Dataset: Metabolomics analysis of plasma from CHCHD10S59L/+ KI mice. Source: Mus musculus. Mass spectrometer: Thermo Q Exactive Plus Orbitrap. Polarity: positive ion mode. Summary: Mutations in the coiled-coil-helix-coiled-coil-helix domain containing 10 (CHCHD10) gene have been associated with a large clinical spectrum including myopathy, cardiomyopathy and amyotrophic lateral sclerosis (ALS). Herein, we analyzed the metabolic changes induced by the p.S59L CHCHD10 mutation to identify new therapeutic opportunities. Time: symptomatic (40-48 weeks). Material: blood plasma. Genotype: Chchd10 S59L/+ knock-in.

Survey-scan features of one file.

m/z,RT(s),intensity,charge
466.222,691,8.8e5,-
152.071,691,6.7e5,1
74.061,691,5.5e5,-
178.087,691,5.0e5,1
205.119,691,4.6e5,-
448.211,691,8.4e5,1
550.316,691,5.7e5,-
450.261,691,5.4e5,1
566.311,691,5.4e5,-
464.242,691,5.1e5,1
130.050,691,3.9e5,-
216.064,695,1.7e6,-
438.227,696,2.4e6,1
61.041,696,5.8e5,-
102.056,697,4.4e5,-
440.206,697,4.1e5,1
130.050,697,4.9e5,-
204.124,698,1.1e6,-
147.077,698,7.7e5,-
462.227,698,7.1e5,-
70.066,698,5.2e5,-
160.134,698,4.2e5,-
130.050,698,5.2e5,-
138.055,698,5.0e5,-
124.087,698,5.0e5,-
61.041,699,5.7e5,-
100.076,699,5.2e5,-
286.141,699,1.1e6,-
442.221,700,2.6e6,1
466.222,700,5.7e5,1
426.227,700,5.2e5,1
102.092,700,4.2e5,-
608.321,701,6.8e5,1
112.076,701,5.0e5,-
132.077,704,1.5e6,-
204.124,704,4.1e5,-
198.088,705,5.4e5,-
141.066,706,1.9e6,1
424.211,706,5.2e5,1
61.041,707,5.8e5,-
434.195,709,7.5e5,1
143.082,709,4.2e5,-
132.077,709,2.9e6,1
204.124,709,1.2e6,1
114.067,709,1.1e6,-
144.102,709,1.0e6,1
160.134,709,4.2e5,-
138.055,709,4.2e5,-
130.050,709,4.1e5,-
269.125,711,8.2e5,1
428.206,711,1.4e6,1
440.242,712,7.0e5,1
86.061,713,5.5e5,-
478.222,714,4.1e5,1
483.805,715,4.1e5,2
407.186,718,6.0e5,1
61.041,718,5.7e5,-
236.150,718,5.5e5,1
571.345,718,4.5e5,-
570.342,719,1.5e6,-
295.177,720,6.5e5,1
86.061,720,5.1e5,-
61.041,720,6.7e5,-
86.061,721,5.4e5,-
286.123,721,4.0e5,1
212.103,721,2.7e6,1
438.227,722,5.8e5,1
468.237,722,2.0e6,1
104.108,722,8.8e5,1
61.041,722,5.8e5,-
162.113,723,1.6e6,1
132.077,723,1.2e6,-
204.124,723,4.0e5,-
84.045,724,4.4e5,-
147.077,724,1.1e6,1
241.155,725,9.3e5,-
275.161,725,6.3e5,1
130.050,725,5.1e5,-
112.076,725,5.5e5,-
114.092,725,5.3e5,-
229.130,725,1.0e6,-
61.041,726,5.6e5,-
262.104,726,5.0e5,1
420.180,727,4.7e5,1
315.153,727,1.3e6,1
474.782,728,8.1e5,2
271.130,729,6.5e5,-
132.077,730,1.4e6,-
204.124,730,4.0e5,-
304.151,730,6.6e5,1
353.219,730,3.9e5,-
305.146,731,1.3e6,1
469.789,733,1.3e6,2
484.232,735,4.3e5,1
61.041,735,6.1e5,-
162.113,736,1.9e6,1
132.077,736,1.3e6,-
204.124,736,5.8e5,-
314.147,740,7.9e5,-
461.774,741,5.7e5,-
450.190,741,4.7e5,1
442.260,741,4.2e5,-
162.113,742,2.6e6,1
132.077,742,2.2e6,-
204.124,742,8.5e5,-
86.061,742,5.6e5,-
159.077,742,5.1e5,-
441.758,743,7.7e5,-
565.327,744,5.6e5,1
414.190,744,2.0e6,1
114.092,745,5.2e5,-
248.113,746,2.4e6,1
408.179,746,1.7e6,1
130.050,746,1.7e6,1
288.156,746,7.4e5,1
455.774,748,2.7e6,2
452.206,748,5.6e5,1
86.061,749,5.1e5,-
440.750,750,5.1e5,-
483.787,750,5.0e5,2
114.092,751,5.0e5,1
315.153,751,1.3e6,1
422.195,752,2.4e6,1
196.061,752,9.1e5,1
482.779,752,4.7e5,2
114.092,753,4.8e5,-
475.771,753,4.4e5,2
441.758,755,1.1e6,2
436.175,757,3.9e5,-
448.766,757,2.9e6,2
427.742,757,2.8e6,2
489.769,758,6.2e5,2
212.044,758,5.6e5,-
112.076,759,5.0e5,-
314.147,760,9.3e5,-
480.201,760,4.5e5,1
122.072,760,1.1e6,1
122.072,761,1.1e6,-
61.041,761,6.0e5,-
265.112,761,2.1e6,1
144.048,761,5.2e5,-
132.077,762,9.9e5,-
204.124,762,4.2e5,-
162.113,763,1.3e6,1
244.166,763,7.1e5,1
266.161,763,1.3e6,1
440.751,763,5.9e5,-
230.151,764,2.1e6,1
424.175,765,3.9e5,-
400.175,765,4.5e5,1
394.164,766,1.4e6,1
447.758,766,8.2e5,2
469.771,766,4.5e5,2
482.217,768,6.8e5,1
454.185,769,5.0e5,1
114.092,769,4.6e5,-
438.190,770,1.2e6,-
442.222,770,4.6e5,1
428.244,770,1.9e6,-
86.061,770,5.3e5,-
114.092,770,4.8e5,-
162.113,770,2.2e6,1
132.077,770,1.5e6,-
144.102,770,6.2e5,-
204.124,770,5.8e5,-
462.764,772,4.7e5,1
328.153,772,8.7e5,1
408.180,773,1.7e6,1
112.076,774,5.0e5,1
190.072,774,3.9e5,1
244.166,775,7.2e5,-
384.179,777,2.0e6,1
273.131,777,7.9e5,1
287.147,778,1.8e6,-
72.082,780,4.4e5,-
112.076,783,4.8e5,-
114.067,783,2.8e6,1
204.124,783,2.3e6,-
144.102,783,1.9e6,-
119.090,783,1.1e6,1
223.989,783,9.3e5,-
81.046,783,8.9e5,-
138.055,783,7.7e5,-
159.077,783,7.7e5,-
160.134,783,7.2e5,-
158.118,783,7.0e5,-
86.061,783,5.8e5,-
349.019,783,5.2e5,-
111.056,783,4.9e5,-
99.056,783,4.9e5,-
113.072,783,4.7e5,-
186.957,783,4.5e5,-
170.118,783,4.3e5,-
130.050,783,4.3e5,-
143.082,783,4.2e5,-
147.077,783,4.1e5,-
100.040,783,3.9e5,-
157.170,784,2.6e6,1
112.076,787,4.9e5,-
231.171,788,7.4e5,1
162.113,789,9.1e5,1
95.061,789,2.1e6,-
205.082,790,4.8e5,-
435.252,790,1.2e6,-
86.061,790,5.6e5,1
332.146,791,1.3e6,1
382.164,792,1.2e6,1
112.076,792,5.0e5,-
244.166,792,7.4e5,-
191.103,792,6.1e5,1
130.050,793,2.6e6,1
86.061,794,5.3e5,-
369.214,794,5.0e5,-
293.099,794,1.2e6,-
359.008,794,9.8e5,-
355.012,795,2.6e6,-
287.147,795,1.3e6,-
113.108,795,9.9e5,1
315.081,795,4.0e5,-
357.009,795,1.4e6,1
235.093,796,2.4e6,1
132.077,797,5.3e5,-
297.007,798,4.7e5,1
372.143,800,7.1e5,1
176.129,800,9.3e5,-
61.041,800,6.2e5,-
427.743,800,4.6e5,2
273.109,800,4.6e5,1
93.045,800,6.3e5,-
72.082,800,4.2e5,-
111.056,800,4.0e5,-
178.059,802,5.9e5,-
157.074,802,9.6e5,1
332.146,803,1.2e6,1
93.045,803,6.7e5,1
61.041,803,6.0e5,-
114.067,804,6.7e5,-
132.077,804,4.6e5,-
111.056,804,4.6e5,-
93.045,804,6.8e5,-
61.041,804,6.5e5,-
413.745,804,4.3e5,2
274.141,804,5.0e5,-
372.251,804,4.0e5,-
147.113,805,5.0e5,-
114.092,806,5.2e5,1
370.164,807,1.0e6,1
131.090,807,4.5e5,-
61.041,808,5.7e5,-
93.045,808,5.1e5,-
288.156,808,4.7e5,-
114.067,808,6.8e5,-
86.061,808,5.2e5,-
60.045,809,4.7e5,-
61.041,810,5.5e5,-
114.067,810,5.5e5,-
265.192,810,4.5e5,1
112.076,810,5.2e5,-
61.041,812,6.5e5,-
114.092,812,5.7e5,-
368.148,813,1.1e6,-
86.061,813,5.9e5,-
546.255,813,5.2e5,-
70.066,814,1.4e6,1
349.232,814,1.4e6,1
292.199,814,1.3e6,1
314.137,814,7.7e5,-
197.101,814,5.8e5,-
157.109,814,4.5e5,-
176.117,814,2.8e6,1
74.097,814,6.8e5,-
253.097,814,4.9e5,-
130.098,814,2.0e6,-
157.109,815,4.1e5,-
114.103,815,3.9e5,-
520.123,815,4.0e5,-
72.082,816,5.6e5,1
523.131,817,8.6e5,1
353.011,817,4.3e5,-
289.160,818,9.5e5,-
162.113,818,8.4e5,-
132.077,818,6.3e5,-
175.095,818,5.5e5,-
72.082,818,4.8e5,-
470.217,818,1.1e6,1
384.179,818,9.9e5,1
189.135,818,6.7e5,1
112.076,819,4.6e5,-
428.170,820,1.4e6,1
129.103,820,6.8e5,-
86.061,822,5.2e5,-
112.076,823,5.3e5,-
386.195,826,8.4e5,1
283.141,826,7.0e5,1
61.041,827,5.9e5,-
102.056,827,4.8e5,-
112.076,828,5.2e5,-
102.056,829,6.0e5,-
61.041,831,5.4e5,-
132.066,831,5.2e5,-
130.050,832,4.2e5,1
102.056,832,8.4e5,-
138.103,832,5.1e5,-
86.061,833,5.3e5,-
205.083,834,1.3e6,-
74.097,834,7.8e5,-
112.076,834,6.7e5,-
263.088,835,2.1e6,1
88.040,835,7.3e5,-
257.075,835,4.7e5,-
288.005,835,5.5e5,1
357.151,836,8.5e5,-
132.077,836,7.7e5,-
245.077,836,7.4e5,1
114.092,836,5.5e5,-
119.090,836,5.4e5,-
147.113,836,2.8e6,1
191.103,836,2.6e6,1
276.156,836,1.2e6,-
171.077,836,6.5e5,-
414.154,837,1.1e6,1
130.050,837,5.6e5,-
158.154,837,5.2e5,-
173.093,837,4.2e5,-
162.113,837,1.7e6,1
157.061,837,1.2e6,1
159.077,837,5.4e5,-
144.102,837,5.4e5,-
102.055,837,1.9e6,-
249.109,837,8.1e5,1
397.209,837,6.4e5,-
205.119,837,4.4e5,-
151.116,838,4.8e5,-
293.494,839,6.9e5,-
88.040,839,1.8e6,-
134.045,839,1.3e6,-
580.096,839,4.5e5,-
70.066,839,4.0e5,-
146.045,839,1.1e6,-
292.702,840,1.1e6,-
60.044,840,5.2e5,-
293.753,840,9.4e5,-
293.971,840,6.5e5,-
162.065,840,1.3e6,-
88.040,841,2.3e6,-
74.061,841,2.0e6,-
292.449,841,5.5e5,-
133.069,841,2.3e6,-
60.045,841,6.3e5,-
104.071,841,4.5e5,-
151.116,841,4.5e5,-
101.048,841,5.2e5,-
636.107,842,4.9e5,-
83.061,842,1.6e6,-
111.056,842,5.6e5,-
292.963,843,2.6e6,-
293.495,843,8.7e5,-
344.016,843,1.9e6,-
640.106,843,5.7e5,-
203.103,843,5.5e5,-
162.113,843,1.9e6,-
351.015,843,5.7e5,-
223.989,843,5.6e5,-
158.118,843,4.1e5,-
349.019,843,1.8e6,-
318.131,843,7.5e5,-
61.041,843,7.4e5,-
691.014,843,4.7e5,-
160.134,843,4.1e5,-
342.016,843,4.0e5,-
349.057,844,6.0e5,-
205.119,844,5.1e5,-
60.045,844,4.9e5,-
72.082,844,4.7e5,-
110.072,844,1.8e6,-
144.066,844,1.3e6,-
130.050,844,7.7e5,-
236.090,844,9.3e5,-
276.156,844,5.7e5,-
104.108,845,1.0e6,-
132.077,845,9.4e5,-
144.102,845,7.6e5,-
204.124,845,7.1e5,-
114.067,845,6.2e5,-
74.097,845,5.8e5,-
676.050,845,5.7e5,-
189.135,846,1.1e6,-
112.979,846,5.5e5,-
60.045,846,5.2e5,-
100.076,846,4.2e5,-
288.005,847,5.7e5,-
74.097,847,5.8e5,-
157.061,847,4.9e5,-
370.164,847,9.9e5,1
171.077,847,5.0e5,-
100.076,848,4.4e5,-
143.997,848,1.5e6,-
88.040,848,9.6e5,-
263.088,848,1.8e6,-
132.077,848,1.3e6,-
